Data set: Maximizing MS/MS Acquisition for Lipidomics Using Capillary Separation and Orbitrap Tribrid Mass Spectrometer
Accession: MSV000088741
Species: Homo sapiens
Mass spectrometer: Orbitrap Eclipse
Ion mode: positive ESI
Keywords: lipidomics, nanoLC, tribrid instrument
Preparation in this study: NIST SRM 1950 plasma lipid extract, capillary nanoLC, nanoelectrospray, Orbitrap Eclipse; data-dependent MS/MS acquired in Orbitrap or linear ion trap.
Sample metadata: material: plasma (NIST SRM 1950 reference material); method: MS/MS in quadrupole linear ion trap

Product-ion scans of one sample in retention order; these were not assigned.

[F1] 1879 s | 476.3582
mz:148.999; relInt:510 | mz:166.985; relInt:414 | mz:221.069; relInt:667 | mz:225.043; relInt:890 | mz:239.043; relInt:999 |
mz:281.041; relInt:161 | mz:295.102; relInt:700 | mz:299.059; relInt:831 | mz:369.117; relInt:676 | mz:381.303; relInt:190

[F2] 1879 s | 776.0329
mz:183.980; relInt:121 | mz:444.794; relInt:175 | mz:470.867; relInt:164 | mz:471.852; relInt:189 | mz:513.018; relInt:129 |
mz:513.887; relInt:576 | mz:546.022; relInt:123 | mz:582.207; relInt:214 | mz:654.687; relInt:999 | mz:719.036; relInt:177

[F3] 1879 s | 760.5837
mz:86.093; relInt:47 | mz:184.129; relInt:999 | mz:185.017; relInt:254 | mz:186.041; relInt:116

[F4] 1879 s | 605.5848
mz:252.297; relInt:110 | mz:253.278; relInt:71 | mz:264.283; relInt:999 | mz:265.251; relInt:852 | mz:282.314; relInt:182 |
mz:283.319; relInt:190 | mz:299.277; relInt:278 | mz:346.362; relInt:235 | mz:570.561; relInt:234 | mz:587.697; relInt:77

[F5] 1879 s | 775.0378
mz:184.032; relInt:497 | mz:314.323; relInt:529 | mz:315.303; relInt:999 | mz:425.784; relInt:74 | mz:467.867; relInt:67 |
mz:482.914; relInt:47 | mz:509.874; relInt:147 | mz:514.039; relInt:51 | mz:578.043; relInt:52 | mz:714.943; relInt:54

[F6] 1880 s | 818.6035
mz:86.058; relInt:48 | mz:124.963; relInt:27 | mz:184.068; relInt:999 | mz:185.138; relInt:290 | mz:186.100; relInt:189 |
mz:187.084; relInt:21 | mz:635.552; relInt:23 | mz:759.557; relInt:44

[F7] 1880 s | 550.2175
mz:239.040; relInt:141 | mz:241.063; relInt:144 | mz:356.769; relInt:276 | mz:372.020; relInt:100 | mz:384.698; relInt:999 |
mz:426.805; relInt:566 | mz:441.214; relInt:101 | mz:468.901; relInt:388 | mz:497.290; relInt:217 | mz:510.914; relInt:174

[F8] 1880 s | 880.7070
mz:124.955; relInt:31 | mz:184.133; relInt:999 | mz:185.064; relInt:202 | mz:186.035; relInt:95 | mz:306.042; relInt:48 |
mz:454.792; relInt:29 | mz:603.527; relInt:71 | mz:679.540; relInt:60 | mz:803.576; relInt:50 | mz:862.419; relInt:34

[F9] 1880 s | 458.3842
mz:109.124; relInt:116 | mz:118.859; relInt:63 | mz:127.064; relInt:999 | mz:133.046; relInt:64 | mz:153.033; relInt:58 |
mz:181.019; relInt:354 | mz:184.879; relInt:64 | mz:199.027; relInt:206 | mz:203.123; relInt:315 | mz:308.349; relInt:580

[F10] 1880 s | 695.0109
mz:358.794; relInt:90 | mz:428.734; relInt:252 | mz:443.882; relInt:160 | mz:470.667; relInt:300 | mz:485.791; relInt:84 |
mz:512.923; relInt:440 | mz:527.082; relInt:83 | mz:527.849; relInt:433 | mz:554.991; relInt:999 | mz:587.056; relInt:270

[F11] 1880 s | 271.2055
mz:56.998; relInt:793 | mz:95.094; relInt:445 | mz:123.111; relInt:468 | mz:130.075; relInt:572 | mz:142.008; relInt:999 |
mz:147.098; relInt:747 | mz:169.105; relInt:598 | mz:211.003; relInt:432 | mz:229.041; relInt:941 | mz:253.183; relInt:562

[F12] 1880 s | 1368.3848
mz:285.013; relInt:641 | mz:285.988; relInt:130 | mz:299.082; relInt:447 | mz:300.120; relInt:133 | mz:341.033; relInt:173 |
mz:355.066; relInt:999 | mz:356.088; relInt:305 | mz:358.977; relInt:849 | mz:359.930; relInt:140 | mz:361.127; relInt:268

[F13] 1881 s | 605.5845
mz:264.307; relInt:574 | mz:265.287; relInt:899 | mz:266.295; relInt:444 | mz:283.250; relInt:132 | mz:299.286; relInt:485 |
mz:300.246; relInt:615 | mz:346.428; relInt:480 | mz:347.374; relInt:594 | mz:571.680; relInt:999 | mz:588.665; relInt:123

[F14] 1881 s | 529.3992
mz:59.929; relInt:25 | mz:102.093; relInt:49 | mz:104.081; relInt:575 | mz:109.067; relInt:25 | mz:122.966; relInt:25 |
mz:183.994; relInt:999 | mz:185.067; relInt:326 | mz:258.179; relInt:28 | mz:369.257; relInt:197 | mz:512.376; relInt:230

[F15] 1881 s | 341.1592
mz:56.938; relInt:181 | mz:71.062; relInt:106 | mz:73.008; relInt:910 | mz:83.060; relInt:73 | mz:84.954; relInt:85 |
mz:91.089; relInt:764 | mz:95.132; relInt:81 | mz:99.074; relInt:999 | mz:324.822; relInt:234 | mz:325.148; relInt:127

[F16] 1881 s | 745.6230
mz:86.098; relInt:26 | mz:184.062; relInt:999 | mz:185.105; relInt:169 | mz:586.635; relInt:65 | mz:604.634; relInt:130 |
mz:621.600; relInt:80

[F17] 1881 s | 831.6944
mz:86.032; relInt:85 | mz:125.034; relInt:40 | mz:146.955; relInt:80 | mz:184.092; relInt:999 | mz:185.050; relInt:130 |
mz:370.370; relInt:76 | mz:371.404; relInt:129 | mz:626.617; relInt:33 | mz:648.562; relInt:461 | mz:772.566; relInt:196

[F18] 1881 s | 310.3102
mz:54.915; relInt:200 | mz:56.958; relInt:370 | mz:58.969; relInt:999 | mz:68.995; relInt:196 | mz:83.040; relInt:316 |
mz:97.106; relInt:522 | mz:101.017; relInt:993 | mz:123.071; relInt:175 | mz:265.163; relInt:153 | mz:293.127; relInt:191

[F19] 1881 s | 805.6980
mz:86.070; relInt:144 | mz:146.951; relInt:206 | mz:184.025; relInt:524 | mz:185.071; relInt:165 | mz:186.068; relInt:122 |
mz:600.509; relInt:101 | mz:608.531; relInt:52 | mz:621.510; relInt:92 | mz:622.599; relInt:999 | mz:746.580; relInt:428

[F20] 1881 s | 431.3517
mz:72.990; relInt:206 | mz:81.037; relInt:225 | mz:91.013; relInt:224 | mz:150.995; relInt:244 | mz:165.082; relInt:275 |
mz:167.009; relInt:999 | mz:207.137; relInt:223 | mz:361.084; relInt:924 | mz:413.319; relInt:333 | mz:413.871; relInt:242

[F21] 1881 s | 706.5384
mz:85.999; relInt:43 | mz:125.127; relInt:27 | mz:184.107; relInt:999 | mz:184.889; relInt:180 | mz:186.114; relInt:53 |
mz:187.140; relInt:27 | mz:261.064; relInt:43 | mz:371.122; relInt:27 | mz:595.507; relInt:41 | mz:651.655; relInt:38

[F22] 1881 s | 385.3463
mz:72.991; relInt:180 | mz:99.053; relInt:160 | mz:149.006; relInt:278 | mz:167.041; relInt:167 | mz:221.114; relInt:354 |
mz:225.056; relInt:999 | mz:227.028; relInt:178 | mz:239.099; relInt:502 | mz:295.129; relInt:154 | mz:299.051; relInt:270

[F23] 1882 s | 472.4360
mz:73.942; relInt:572 | mz:88.079; relInt:466 | mz:102.141; relInt:999 | mz:123.010; relInt:372 | mz:127.166; relInt:491 |
mz:231.092; relInt:930 | mz:384.472; relInt:571 | mz:385.045; relInt:416 | mz:402.924; relInt:384 | mz:454.131; relInt:449

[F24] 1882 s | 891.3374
mz:86.018; relInt:160 | mz:183.996; relInt:218 | mz:314.252; relInt:999 | mz:607.516; relInt:122 | mz:623.627; relInt:236 |
mz:640.591; relInt:185 | mz:650.442; relInt:97 | mz:764.694; relInt:220 | mz:806.630; relInt:621 | mz:874.105; relInt:164

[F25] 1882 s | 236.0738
mz:55.905; relInt:110 | mz:57.032; relInt:500 | mz:58.024; relInt:146 | mz:77.000; relInt:99 | mz:95.052; relInt:318 |
mz:103.996; relInt:211 | mz:140.900; relInt:427 | mz:179.020; relInt:164 | mz:180.023; relInt:442 | mz:219.031; relInt:999

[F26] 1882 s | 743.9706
mz:184.028; relInt:733 | mz:384.682; relInt:194 | mz:412.841; relInt:404 | mz:427.708; relInt:218 | mz:454.747; relInt:445 |
mz:496.849; relInt:614 | mz:511.872; relInt:716 | mz:538.903; relInt:913 | mz:620.399; relInt:174 | mz:620.881; relInt:999

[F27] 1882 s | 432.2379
mz:68.988; relInt:37 | mz:91.050; relInt:32 | mz:119.078; relInt:999 | mz:129.078; relInt:43 | mz:135.106; relInt:361 |
mz:166.984; relInt:48 | mz:281.048; relInt:43 | mz:282.216; relInt:33 | mz:362.011; relInt:56 | mz:415.282; relInt:33

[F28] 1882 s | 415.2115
mz:73.024; relInt:54 | mz:90.988; relInt:50 | mz:98.956; relInt:36 | mz:119.077; relInt:999 | mz:120.123; relInt:659 |
mz:129.057; relInt:60 | mz:202.054; relInt:29 | mz:345.146; relInt:27 | mz:345.685; relInt:39 | mz:346.016; relInt:71

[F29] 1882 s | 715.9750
mz:384.794; relInt:810 | mz:399.745; relInt:385 | mz:426.840; relInt:934 | mz:468.814; relInt:699 | mz:483.789; relInt:409 |
mz:510.943; relInt:999 | mz:514.754; relInt:430 | mz:542.869; relInt:417 | mz:578.935; relInt:716 | mz:605.967; relInt:553

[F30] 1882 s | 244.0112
mz:54.952; relInt:631 | mz:68.999; relInt:38 | mz:73.001; relInt:213 | mz:83.105; relInt:999 | mz:111.988; relInt:69 |
mz:129.998; relInt:45 | mz:157.992; relInt:55 | mz:160.019; relInt:163 | mz:188.157; relInt:39 | mz:215.991; relInt:57

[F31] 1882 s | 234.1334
mz:54.945; relInt:228 | mz:56.911; relInt:144 | mz:89.032; relInt:126 | mz:100.953; relInt:140 | mz:111.032; relInt:827 |
mz:129.006; relInt:209 | mz:155.020; relInt:766 | mz:173.108; relInt:999 | mz:217.125; relInt:846 | mz:234.136; relInt:951

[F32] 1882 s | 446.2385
mz:72.986; relInt:241 | mz:90.984; relInt:226 | mz:99.002; relInt:999 | mz:149.029; relInt:125 | mz:166.978; relInt:155 |
mz:203.020; relInt:300 | mz:204.070; relInt:272 | mz:205.087; relInt:162 | mz:359.081; relInt:279 | mz:359.930; relInt:750

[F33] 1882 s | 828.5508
mz:86.044; relInt:49 | mz:125.022; relInt:22 | mz:184.077; relInt:999 | mz:185.009; relInt:120 | mz:645.546; relInt:110 |
mz:769.612; relInt:45

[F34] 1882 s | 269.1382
mz:54.979; relInt:351 | mz:55.931; relInt:173 | mz:56.948; relInt:601 | mz:69.018; relInt:175 | mz:71.017; relInt:426 |
mz:98.980; relInt:999 | mz:100.098; relInt:646 | mz:153.973; relInt:158 | mz:158.146; relInt:158 | mz:252.133; relInt:133

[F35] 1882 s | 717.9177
mz:184.057; relInt:999 | mz:386.691; relInt:201 | mz:428.960; relInt:353 | mz:470.936; relInt:274 | mz:512.947; relInt:302 |
mz:516.787; relInt:199 | mz:523.738; relInt:227 | mz:580.777; relInt:271 | mz:593.919; relInt:254 | mz:607.868; relInt:293

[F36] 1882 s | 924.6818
mz:81.074; relInt:82 | mz:86.076; relInt:178 | mz:146.919; relInt:360 | mz:184.072; relInt:64 | mz:305.939; relInt:321 |
mz:306.801; relInt:66 | mz:741.585; relInt:475 | mz:839.780; relInt:79 | mz:847.465; relInt:64 | mz:865.662; relInt:999

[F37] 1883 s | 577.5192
mz:66.926; relInt:368 | mz:69.090; relInt:445 | mz:71.027; relInt:506 | mz:81.032; relInt:755 | mz:83.047; relInt:525 |
mz:95.040; relInt:999 | mz:97.072; relInt:537 | mz:109.088; relInt:798 | mz:265.206; relInt:371 | mz:266.261; relInt:649

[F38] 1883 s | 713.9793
mz:382.915; relInt:614 | mz:424.667; relInt:534 | mz:425.098; relInt:382 | mz:466.755; relInt:595 | mz:467.109; relInt:394 |
mz:508.791; relInt:999 | mz:512.817; relInt:376 | mz:540.789; relInt:337 | mz:576.903; relInt:931 | mz:604.008; relInt:502

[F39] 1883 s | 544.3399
mz:104.114; relInt:644 | mz:184.060; relInt:999 | mz:263.975; relInt:41 | mz:283.320; relInt:43 | mz:355.296; relInt:146 |
mz:369.324; relInt:36 | mz:383.285; relInt:67 | mz:485.312; relInt:292 | mz:509.475; relInt:55 | mz:526.448; relInt:165

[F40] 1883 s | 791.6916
mz:86.051; relInt:60 | mz:184.039; relInt:999 | mz:185.097; relInt:310 | mz:186.133; relInt:143 | mz:314.317; relInt:321 |
mz:732.579; relInt:52 | mz:774.360; relInt:46

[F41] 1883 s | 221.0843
mz:56.994; relInt:76 | mz:73.029; relInt:213 | mz:75.045; relInt:76 | mz:91.110; relInt:263 | mz:93.046; relInt:150 |
mz:95.075; relInt:64 | mz:107.148; relInt:59 | mz:148.997; relInt:999 | mz:177.052; relInt:101 | mz:209.058; relInt:139

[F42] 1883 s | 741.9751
mz:184.047; relInt:771 | mz:185.024; relInt:428 | mz:410.838; relInt:414 | mz:467.270; relInt:431 | mz:468.026; relInt:476 |
mz:468.419; relInt:999 | mz:494.705; relInt:480 | mz:509.849; relInt:760 | mz:536.894; relInt:767 | mz:618.883; relInt:768

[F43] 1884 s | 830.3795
mz:86.104; relInt:99 | mz:147.011; relInt:85 | mz:184.098; relInt:999 | mz:185.078; relInt:91 | mz:185.985; relInt:35 |
mz:370.339; relInt:940 | mz:570.489; relInt:31 | mz:625.615; relInt:56 | mz:647.609; relInt:565 | mz:771.610; relInt:174

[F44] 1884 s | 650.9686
mz:262.223; relInt:559 | mz:263.232; relInt:302 | mz:264.274; relInt:386 | mz:381.773; relInt:580 | mz:423.676; relInt:327 |
mz:465.728; relInt:398 | mz:507.806; relInt:538 | mz:508.219; relInt:291 | mz:549.884; relInt:999 | mz:631.746; relInt:462

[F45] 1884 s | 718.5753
mz:86.081; relInt:63 | mz:184.092; relInt:999 | mz:184.997; relInt:229 | mz:228.989; relInt:38 | mz:359.088; relInt:168 |
mz:359.407; relInt:76 | mz:427.186; relInt:212 | mz:563.205; relInt:46 | mz:578.525; relInt:64 | mz:595.661; relInt:38

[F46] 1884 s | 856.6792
mz:86.076; relInt:100 | mz:124.924; relInt:91 | mz:147.078; relInt:43 | mz:184.098; relInt:999 | mz:185.065; relInt:92 |
mz:652.663; relInt:36 | mz:673.513; relInt:61 | mz:674.571; relInt:374 | mz:685.247; relInt:30 | mz:798.621; relInt:119

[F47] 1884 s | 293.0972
mz:57.022; relInt:96 | mz:58.954; relInt:91 | mz:70.979; relInt:76 | mz:94.999; relInt:95 | mz:101.092; relInt:574 |
mz:123.023; relInt:999 | mz:149.019; relInt:203 | mz:196.970; relInt:161 | mz:237.291; relInt:87 | mz:275.295; relInt:76

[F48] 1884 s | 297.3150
mz:55.022; relInt:331 | mz:57.008; relInt:356 | mz:73.088; relInt:243 | mz:91.020; relInt:282 | mz:97.013; relInt:170 |
mz:224.924; relInt:210 | mz:226.125; relInt:211 | mz:226.992; relInt:999 | mz:228.917; relInt:170 | mz:283.009; relInt:231

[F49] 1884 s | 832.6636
mz:86.090; relInt:68 | mz:146.982; relInt:26 | mz:184.086; relInt:999 | mz:651.593; relInt:161 | mz:775.635; relInt:81

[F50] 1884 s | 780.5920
mz:86.075; relInt:180 | mz:124.967; relInt:22 | mz:146.947; relInt:395 | mz:184.095; relInt:919 | mz:465.251; relInt:43 |
mz:575.528; relInt:307 | mz:597.554; relInt:999 | mz:721.575; relInt:439

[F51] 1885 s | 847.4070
mz:73.926; relInt:184 | mz:184.026; relInt:999 | mz:239.211; relInt:129 | mz:287.332; relInt:90 | mz:370.420; relInt:860 |
mz:570.669; relInt:172 | mz:592.991; relInt:84 | mz:664.493; relInt:241 | mz:788.600; relInt:280 | mz:830.424; relInt:220

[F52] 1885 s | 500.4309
mz:55.974; relInt:42 | mz:58.926; relInt:43 | mz:74.085; relInt:999 | mz:102.116; relInt:36 | mz:116.953; relInt:45 |
mz:191.027; relInt:31 | mz:203.058; relInt:121 | mz:283.144; relInt:30 | mz:387.142; relInt:28 | mz:444.318; relInt:100

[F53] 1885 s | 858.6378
mz:81.038; relInt:102 | mz:86.101; relInt:167 | mz:95.068; relInt:111 | mz:146.958; relInt:158 | mz:184.101; relInt:457 |
mz:376.437; relInt:90 | mz:385.296; relInt:999 | mz:474.419; relInt:257 | mz:675.637; relInt:537 | mz:799.567; relInt:291

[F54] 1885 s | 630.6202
mz:250.241; relInt:107 | mz:262.290; relInt:999 | mz:263.264; relInt:779 | mz:264.271; relInt:811 | mz:265.242; relInt:508 |
mz:280.297; relInt:244 | mz:281.294; relInt:167 | mz:282.219; relInt:116 | mz:283.283; relInt:120 | mz:613.654; relInt:358

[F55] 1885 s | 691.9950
mz:424.096; relInt:169 | mz:424.743; relInt:220 | mz:466.732; relInt:228 | mz:481.827; relInt:205 | mz:494.877; relInt:193 |
mz:507.886; relInt:398 | mz:508.842; relInt:310 | mz:522.814; relInt:643 | mz:550.035; relInt:999 | mz:631.999; relInt:503

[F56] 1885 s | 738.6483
mz:95.012; relInt:107 | mz:109.045; relInt:95 | mz:184.139; relInt:574 | mz:410.882; relInt:132 | mz:467.464; relInt:388 |
mz:468.428; relInt:999 | mz:509.774; relInt:145 | mz:536.959; relInt:111 | mz:551.517; relInt:126 | mz:552.618; relInt:614

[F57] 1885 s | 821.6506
mz:124.991; relInt:27 | mz:147.038; relInt:44 | mz:184.046; relInt:999 | mz:185.111; relInt:130 | mz:638.559; relInt:478 |
mz:639.013; relInt:30 | mz:762.622; relInt:381 | mz:821.645; relInt:173

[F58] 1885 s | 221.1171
mz:56.938; relInt:109 | mz:73.076; relInt:953 | mz:73.925; relInt:598 | mz:87.051; relInt:115 | mz:91.036; relInt:999 |
mz:92.081; relInt:664 | mz:96.012; relInt:92 | mz:162.108; relInt:101 | mz:165.856; relInt:106 | mz:180.163; relInt:106

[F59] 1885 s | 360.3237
mz:56.950; relInt:137 | mz:71.078; relInt:93 | mz:72.972; relInt:121 | mz:91.084; relInt:77 | mz:95.016; relInt:81 |
mz:99.108; relInt:999 | mz:100.067; relInt:499 | mz:229.014; relInt:107 | mz:270.239; relInt:215 | mz:341.137; relInt:108

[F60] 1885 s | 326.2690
mz:56.988; relInt:566 | mz:58.901; relInt:999 | mz:71.099; relInt:351 | mz:88.060; relInt:344 | mz:89.006; relInt:251 |
mz:95.058; relInt:234 | mz:121.019; relInt:357 | mz:164.934; relInt:272 | mz:183.002; relInt:440 | mz:241.983; relInt:654

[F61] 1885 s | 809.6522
mz:86.089; relInt:113 | mz:125.005; relInt:23 | mz:146.978; relInt:85 | mz:184.055; relInt:999 | mz:185.016; relInt:146 |
mz:604.599; relInt:50 | mz:626.686; relInt:582 | mz:750.686; relInt:403

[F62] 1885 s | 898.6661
mz:81.043; relInt:35 | mz:86.020; relInt:146 | mz:95.134; relInt:36 | mz:97.050; relInt:28 | mz:146.976; relInt:312 |
mz:389.389; relInt:29 | mz:693.712; relInt:38 | mz:715.571; relInt:551 | mz:839.640; relInt:999

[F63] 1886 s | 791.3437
mz:184.064; relInt:898 | mz:185.124; relInt:68 | mz:250.225; relInt:92 | mz:262.269; relInt:999 | mz:264.254; relInt:678 |
mz:280.257; relInt:78 | mz:314.229; relInt:62 | mz:315.262; relInt:165 | mz:612.682; relInt:169 | mz:614.629; relInt:79

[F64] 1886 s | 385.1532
mz:73.068; relInt:243 | mz:167.016; relInt:265 | mz:223.126; relInt:419 | mz:225.039; relInt:601 | mz:226.067; relInt:447 |
mz:227.009; relInt:999 | mz:239.042; relInt:277 | mz:241.036; relInt:426 | mz:301.042; relInt:312 | mz:358.734; relInt:242

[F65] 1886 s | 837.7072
mz:86.083; relInt:97 | mz:124.990; relInt:20 | mz:146.966; relInt:46 | mz:184.128; relInt:999 | mz:185.081; relInt:73 |
mz:632.669; relInt:23 | mz:653.682; relInt:38 | mz:654.654; relInt:454 | mz:778.638; relInt:380 | mz:837.700; relInt:190

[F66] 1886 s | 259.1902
mz:81.080; relInt:676 | mz:83.020; relInt:581 | mz:101.047; relInt:995 | mz:110.949; relInt:658 | mz:122.989; relInt:999 |
mz:129.097; relInt:723 | mz:149.090; relInt:603 | mz:175.002; relInt:655 | mz:189.004; relInt:530 | mz:241.150; relInt:937

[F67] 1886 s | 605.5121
mz:69.017; relInt:43 | mz:71.104; relInt:49 | mz:81.080; relInt:71 | mz:109.126; relInt:59 | mz:264.283; relInt:175 |
mz:265.300; relInt:139 | mz:299.275; relInt:999 | mz:346.412; relInt:989 | mz:570.597; relInt:759 | mz:587.522; relInt:103

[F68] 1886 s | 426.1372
mz:70.998; relInt:109 | mz:100.974; relInt:274 | mz:184.137; relInt:77 | mz:228.975; relInt:729 | mz:270.975; relInt:411 |
mz:348.958; relInt:127 | mz:354.128; relInt:74 | mz:355.780; relInt:999 | mz:383.891; relInt:182 | mz:408.274; relInt:82

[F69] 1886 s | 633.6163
mz:327.334; relInt:646 | mz:346.386; relInt:999 | mz:383.758; relInt:458 | mz:399.820; relInt:237 | mz:425.853; relInt:353 |
mz:467.869; relInt:549 | mz:496.881; relInt:245 | mz:509.965; relInt:411 | mz:551.946; relInt:359 | mz:598.563; relInt:451

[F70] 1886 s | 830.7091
mz:86.056; relInt:121 | mz:124.902; relInt:22 | mz:146.893; relInt:75 | mz:183.998; relInt:999 | mz:185.100; relInt:113 |
mz:186.076; relInt:58 | mz:370.402; relInt:77 | mz:625.582; relInt:25 | mz:647.563; relInt:406 | mz:771.558; relInt:170

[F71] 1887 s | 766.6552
mz:85.993; relInt:41 | mz:109.032; relInt:23 | mz:184.070; relInt:999 | mz:264.246; relInt:267 | mz:282.223; relInt:24 |
mz:467.386; relInt:119 | mz:493.468; relInt:170 | mz:577.542; relInt:99 | mz:586.658; relInt:25 | mz:707.470; relInt:23

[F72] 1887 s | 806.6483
mz:86.095; relInt:60 | mz:146.990; relInt:35 | mz:184.143; relInt:999 | mz:184.807; relInt:21 | mz:601.611; relInt:29 |
mz:623.575; relInt:126 | mz:747.607; relInt:49

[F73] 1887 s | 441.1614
mz:81.053; relInt:74 | mz:95.081; relInt:70 | mz:99.000; relInt:999 | mz:159.035; relInt:243 | mz:329.046; relInt:64 |
mz:352.120; relInt:408 | mz:356.903; relInt:66 | mz:370.899; relInt:60 | mz:381.291; relInt:142 | mz:385.132; relInt:103

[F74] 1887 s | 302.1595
mz:54.935; relInt:66 | mz:56.946; relInt:47 | mz:69.088; relInt:30 | mz:99.033; relInt:999 | mz:122.951; relInt:42 |
mz:141.126; relInt:82 | mz:163.053; relInt:35 | mz:202.026; relInt:30 | mz:213.140; relInt:183 | mz:267.035; relInt:29

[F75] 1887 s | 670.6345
mz:280.213; relInt:295 | mz:298.169; relInt:103 | mz:316.341; relInt:221 | mz:334.313; relInt:144 | mz:408.450; relInt:123 |
mz:425.380; relInt:113 | mz:558.342; relInt:122 | mz:634.690; relInt:635 | mz:652.608; relInt:397 | mz:670.626; relInt:999

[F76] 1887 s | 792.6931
mz:184.098; relInt:999 | mz:185.073; relInt:124 | mz:186.152; relInt:86 | mz:262.306; relInt:606 | mz:264.280; relInt:573 |
mz:315.337; relInt:53 | mz:612.646; relInt:98 | mz:614.699; relInt:92 | mz:630.719; relInt:67 | mz:792.699; relInt:181

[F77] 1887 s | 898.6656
mz:83.083; relInt:54 | mz:86.121; relInt:181 | mz:146.976; relInt:288 | mz:184.089; relInt:480 | mz:695.622; relInt:113 |
mz:695.951; relInt:63 | mz:716.612; relInt:31 | mz:717.758; relInt:528 | mz:840.447; relInt:72 | mz:841.683; relInt:999

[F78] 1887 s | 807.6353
mz:86.071; relInt:70 | mz:146.908; relInt:50 | mz:184.040; relInt:999 | mz:185.086; relInt:147 | mz:602.623; relInt:27 |
mz:623.584; relInt:25 | mz:624.618; relInt:222 | mz:748.589; relInt:97

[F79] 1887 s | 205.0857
mz:87.968; relInt:699 | mz:115.017; relInt:636 | mz:132.896; relInt:511 | mz:148.924; relInt:708 | mz:150.112; relInt:999 |
mz:159.936; relInt:969 | mz:164.120; relInt:709 | mz:177.883; relInt:590 | mz:188.071; relInt:725 | mz:191.167; relInt:736

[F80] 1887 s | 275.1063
mz:56.941; relInt:131 | mz:95.050; relInt:143 | mz:105.037; relInt:999 | mz:109.053; relInt:210 | mz:123.107; relInt:278 |
mz:149.055; relInt:251 | mz:165.047; relInt:172 | mz:197.128; relInt:440 | mz:201.129; relInt:149 | mz:257.164; relInt:361

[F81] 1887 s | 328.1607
mz:56.917; relInt:119 | mz:68.965; relInt:79 | mz:72.994; relInt:90 | mz:91.128; relInt:93 | mz:98.984; relInt:203 |
mz:102.074; relInt:85 | mz:221.136; relInt:736 | mz:225.124; relInt:164 | mz:234.150; relInt:120 | mz:239.053; relInt:999

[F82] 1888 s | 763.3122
mz:184.029; relInt:999 | mz:185.054; relInt:319 | mz:186.051; relInt:193 | mz:187.145; relInt:23 | mz:286.347; relInt:88

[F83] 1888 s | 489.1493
mz:91.106; relInt:240 | mz:104.960; relInt:999 | mz:123.051; relInt:656 | mz:149.020; relInt:243 | mz:377.173; relInt:328 |
mz:400.991; relInt:420 | mz:411.152; relInt:504 | mz:418.977; relInt:711 | mz:433.313; relInt:223 | mz:471.259; relInt:259

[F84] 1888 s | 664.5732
mz:439.232; relInt:70 | mz:440.236; relInt:147 | mz:495.316; relInt:342 | mz:496.360; relInt:999 | mz:551.401; relInt:205 |
mz:552.390; relInt:785 | mz:607.450; relInt:49 | mz:608.437; relInt:492 | mz:622.947; relInt:40 | mz:647.569; relInt:67

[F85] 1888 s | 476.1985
mz:141.996; relInt:999 | mz:148.847; relInt:299 | mz:166.983; relInt:264 | mz:221.129; relInt:284 | mz:222.160; relInt:280 |
mz:226.944; relInt:372 | mz:239.964; relInt:443 | mz:297.214; relInt:344 | mz:298.232; relInt:345 | mz:372.195; relInt:499

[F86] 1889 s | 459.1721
mz:149.039; relInt:670 | mz:158.954; relInt:999 | mz:166.974; relInt:738 | mz:221.029; relInt:522 | mz:225.205; relInt:618 |
mz:225.993; relInt:686 | mz:239.134; relInt:823 | mz:240.011; relInt:565 | mz:300.003; relInt:533 | mz:383.370; relInt:957

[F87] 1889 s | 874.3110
mz:184.055; relInt:377 | mz:314.328; relInt:999 | mz:314.815; relInt:27 | mz:464.176; relInt:29 | mz:658.910; relInt:23 |
mz:669.854; relInt:32 | mz:691.544; relInt:31 | mz:815.502; relInt:42

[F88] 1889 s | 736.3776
mz:86.028; relInt:62 | mz:184.116; relInt:999 | mz:184.892; relInt:78 | mz:186.055; relInt:92 | mz:359.130; relInt:261 |
mz:427.290; relInt:147 | mz:495.231; relInt:147 | mz:551.346; relInt:198 | mz:607.436; relInt:246 | mz:663.492; relInt:114

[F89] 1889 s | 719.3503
mz:86.006; relInt:34 | mz:184.066; relInt:999 | mz:185.083; relInt:150 | mz:226.883; relInt:32 | mz:228.868; relInt:49 |
mz:359.052; relInt:188 | mz:359.373; relInt:141 | mz:427.328; relInt:236 | mz:578.733; relInt:40 | mz:701.392; relInt:36

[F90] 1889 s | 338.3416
mz:56.949; relInt:999 | mz:69.009; relInt:602 | mz:81.112; relInt:458 | mz:83.004; relInt:809 | mz:95.112; relInt:691 |
mz:97.107; relInt:717 | mz:100.099; relInt:760 | mz:165.107; relInt:483 | mz:210.174; relInt:600 | mz:213.152; relInt:839

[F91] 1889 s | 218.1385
mz:54.928; relInt:126 | mz:84.110; relInt:70 | mz:100.102; relInt:999 | mz:101.055; relInt:85 | mz:111.072; relInt:179 |
mz:112.029; relInt:204 | mz:155.003; relInt:111 | mz:156.082; relInt:356 | mz:173.979; relInt:138 | mz:218.136; relInt:351

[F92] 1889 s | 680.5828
mz:381.267; relInt:185 | mz:383.370; relInt:90 | mz:409.390; relInt:260 | mz:439.305; relInt:66 | mz:495.307; relInt:531 |
mz:551.358; relInt:848 | mz:575.510; relInt:230 | mz:607.461; relInt:999 | mz:662.609; relInt:68 | mz:663.475; relInt:366

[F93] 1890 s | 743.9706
mz:184.006; relInt:999 | mz:185.009; relInt:76 | mz:264.216; relInt:51 | mz:286.172; relInt:955 | mz:456.871; relInt:52 |
mz:513.906; relInt:90 | mz:540.850; relInt:102 | mz:604.765; relInt:106 | mz:622.552; relInt:67 | mz:622.967; relInt:113

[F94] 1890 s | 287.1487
mz:54.946; relInt:202 | mz:99.056; relInt:999 | mz:111.069; relInt:595 | mz:124.938; relInt:195 | mz:135.037; relInt:178 |
mz:160.938; relInt:412 | mz:162.962; relInt:265 | mz:213.091; relInt:203 | mz:269.173; relInt:363 | mz:270.986; relInt:177

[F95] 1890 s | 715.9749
mz:184.083; relInt:682 | mz:386.795; relInt:775 | mz:427.836; relInt:372 | mz:428.797; relInt:720 | mz:470.929; relInt:944 |
mz:512.857; relInt:999 | mz:523.879; relInt:431 | mz:565.870; relInt:346 | mz:593.982; relInt:411 | mz:608.007; relInt:681

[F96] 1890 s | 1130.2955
mz:149.039; relInt:163 | mz:225.137; relInt:93 | mz:285.066; relInt:279 | mz:299.177; relInt:170 | mz:340.934; relInt:84 |
mz:355.169; relInt:999 | mz:359.061; relInt:410 | mz:429.067; relInt:123 | mz:628.730; relInt:85 | mz:753.695; relInt:106

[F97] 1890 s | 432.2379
mz:56.925; relInt:409 | mz:71.068; relInt:701 | mz:85.076; relInt:465 | mz:98.995; relInt:849 | mz:119.107; relInt:999 |
mz:120.143; relInt:614 | mz:135.015; relInt:275 | mz:136.071; relInt:219 | mz:148.947; relInt:391 | mz:210.789; relInt:237

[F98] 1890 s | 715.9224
mz:184.069; relInt:557 | mz:385.743; relInt:963 | mz:427.741; relInt:999 | mz:469.871; relInt:999 | mz:511.697; relInt:407 |
mz:512.031; relInt:786 | mz:515.847; relInt:752 | mz:543.928; relInt:374 | mz:565.854; relInt:472 | mz:579.865; relInt:939

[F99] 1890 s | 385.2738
mz:72.932; relInt:151 | mz:90.940; relInt:147 | mz:149.061; relInt:192 | mz:167.091; relInt:161 | mz:221.059; relInt:376 |
mz:225.021; relInt:999 | mz:227.013; relInt:147 | mz:239.014; relInt:450 | mz:295.129; relInt:139 | mz:299.007; relInt:238

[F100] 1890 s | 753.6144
mz:86.048; relInt:37 | mz:183.996; relInt:999 | mz:185.010; relInt:278 | mz:186.046; relInt:117 | mz:570.548; relInt:50

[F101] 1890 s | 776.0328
mz:384.852; relInt:554 | mz:426.786; relInt:694 | mz:468.907; relInt:810 | mz:483.905; relInt:378 | mz:510.976; relInt:999 |
mz:514.860; relInt:700 | mz:542.878; relInt:526 | mz:578.954; relInt:443 | mz:605.955; relInt:504 | mz:716.082; relInt:752

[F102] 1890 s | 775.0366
mz:184.071; relInt:309 | mz:314.346; relInt:608 | mz:315.239; relInt:999 | mz:425.778; relInt:199 | mz:467.919; relInt:195 |
mz:509.946; relInt:306 | mz:513.856; relInt:154 | mz:541.936; relInt:200 | mz:578.034; relInt:198 | mz:715.015; relInt:239

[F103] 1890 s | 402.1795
mz:99.056; relInt:999 | mz:100.043; relInt:355 | mz:170.970; relInt:172 | mz:222.121; relInt:250 | mz:225.028; relInt:310 |
mz:226.049; relInt:513 | mz:239.105; relInt:216 | mz:240.011; relInt:353 | mz:296.078; relInt:379 | mz:300.032; relInt:194

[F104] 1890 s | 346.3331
mz:67.096; relInt:553 | mz:69.067; relInt:622 | mz:81.018; relInt:691 | mz:82.997; relInt:522 | mz:93.083; relInt:442 |
mz:95.082; relInt:517 | mz:99.084; relInt:999 | mz:111.124; relInt:686 | mz:120.988; relInt:465 | mz:317.920; relInt:426

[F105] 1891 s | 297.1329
mz:54.901; relInt:161 | mz:56.982; relInt:224 | mz:68.991; relInt:139 | mz:72.973; relInt:253 | mz:75.044; relInt:101 |
mz:93.104; relInt:131 | mz:225.057; relInt:321 | mz:226.004; relInt:209 | mz:227.028; relInt:999 | mz:283.061; relInt:150

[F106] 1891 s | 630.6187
mz:95.075; relInt:46 | mz:252.258; relInt:82 | mz:262.164; relInt:456 | mz:263.714; relInt:31 | mz:264.228; relInt:999 |
mz:265.308; relInt:54 | mz:266.119; relInt:34 | mz:282.293; relInt:194 | mz:392.252; relInt:39 | mz:612.671; relInt:457

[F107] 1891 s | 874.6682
mz:86.105; relInt:57 | mz:124.917; relInt:26 | mz:146.809; relInt:53 | mz:184.088; relInt:999 | mz:314.351; relInt:309 |
mz:314.761; relInt:68 | mz:464.379; relInt:28 | mz:575.427; relInt:31 | mz:691.540; relInt:116 | mz:815.636; relInt:172

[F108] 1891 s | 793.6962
mz:86.116; relInt:71 | mz:184.114; relInt:999 | mz:185.007; relInt:200 | mz:186.116; relInt:105 | mz:262.267; relInt:46 |
mz:264.242; relInt:236 | mz:265.203; relInt:142 | mz:493.460; relInt:62 | mz:494.369; relInt:109 | mz:734.607; relInt:51

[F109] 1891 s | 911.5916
mz:102.050; relInt:47 | mz:184.195; relInt:83 | mz:206.065; relInt:57 | mz:246.760; relInt:32 | mz:305.980; relInt:999 |
mz:626.508; relInt:43 | mz:750.852; relInt:32 | mz:775.703; relInt:31 | mz:875.604; relInt:31 | mz:893.622; relInt:71

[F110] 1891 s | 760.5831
mz:86.111; relInt:41 | mz:184.126; relInt:999 | mz:185.088; relInt:257 | mz:186.065; relInt:115

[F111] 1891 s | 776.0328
mz:184.049; relInt:524 | mz:427.757; relInt:292 | mz:484.906; relInt:266 | mz:511.889; relInt:999 | mz:515.781; relInt:388 |
mz:543.955; relInt:488 | mz:580.012; relInt:544 | mz:606.993; relInt:312 | mz:716.896; relInt:596 | mz:760.313; relInt:300

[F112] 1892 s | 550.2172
mz:222.062; relInt:111 | mz:239.007; relInt:139 | mz:240.184; relInt:136 | mz:242.061; relInt:92 | mz:384.729; relInt:999 |
mz:426.711; relInt:368 | mz:427.101; relInt:172 | mz:468.886; relInt:314 | mz:497.265; relInt:147 | mz:510.934; relInt:126

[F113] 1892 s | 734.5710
mz:183.993; relInt:999 | mz:185.090; relInt:260 | mz:186.055; relInt:79 | mz:359.144; relInt:73 | mz:427.224; relInt:85 |
mz:495.276; relInt:173 | mz:551.325; relInt:247 | mz:607.383; relInt:218 | mz:663.446; relInt:68 | mz:663.774; relInt:60

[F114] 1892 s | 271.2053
mz:69.049; relInt:385 | mz:83.041; relInt:313 | mz:97.009; relInt:333 | mz:98.982; relInt:453 | mz:109.075; relInt:313 |
mz:142.061; relInt:554 | mz:147.023; relInt:542 | mz:155.036; relInt:324 | mz:229.018; relInt:999 | mz:252.994; relInt:341

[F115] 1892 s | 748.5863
mz:86.102; relInt:25 | mz:146.984; relInt:25 | mz:184.042; relInt:999 | mz:185.008; relInt:114 | mz:385.250; relInt:40 |
mz:607.489; relInt:24 | mz:624.587; relInt:107

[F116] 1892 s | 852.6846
mz:86.080; relInt:39 | mz:146.863; relInt:36 | mz:184.062; relInt:999 | mz:185.067; relInt:224 | mz:185.998; relInt:55 |
mz:280.185; relInt:66 | mz:577.503; relInt:27 | mz:671.511; relInt:58 | mz:795.448; relInt:24 | mz:795.772; relInt:51

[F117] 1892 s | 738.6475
mz:86.057; relInt:66 | mz:184.060; relInt:999 | mz:185.096; relInt:107 | mz:360.168; relInt:74 | mz:496.276; relInt:81 |
mz:551.293; relInt:89 | mz:552.438; relInt:69 | mz:608.322; relInt:128 | mz:613.640; relInt:164 | mz:664.708; relInt:89

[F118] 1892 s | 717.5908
mz:146.839; relInt:76 | mz:184.033; relInt:999 | mz:386.792; relInt:87 | mz:428.680; relInt:81 | mz:471.254; relInt:71 |
mz:512.956; relInt:138 | mz:593.427; relInt:91 | mz:593.835; relInt:85 | mz:608.004; relInt:89 | mz:717.595; relInt:206
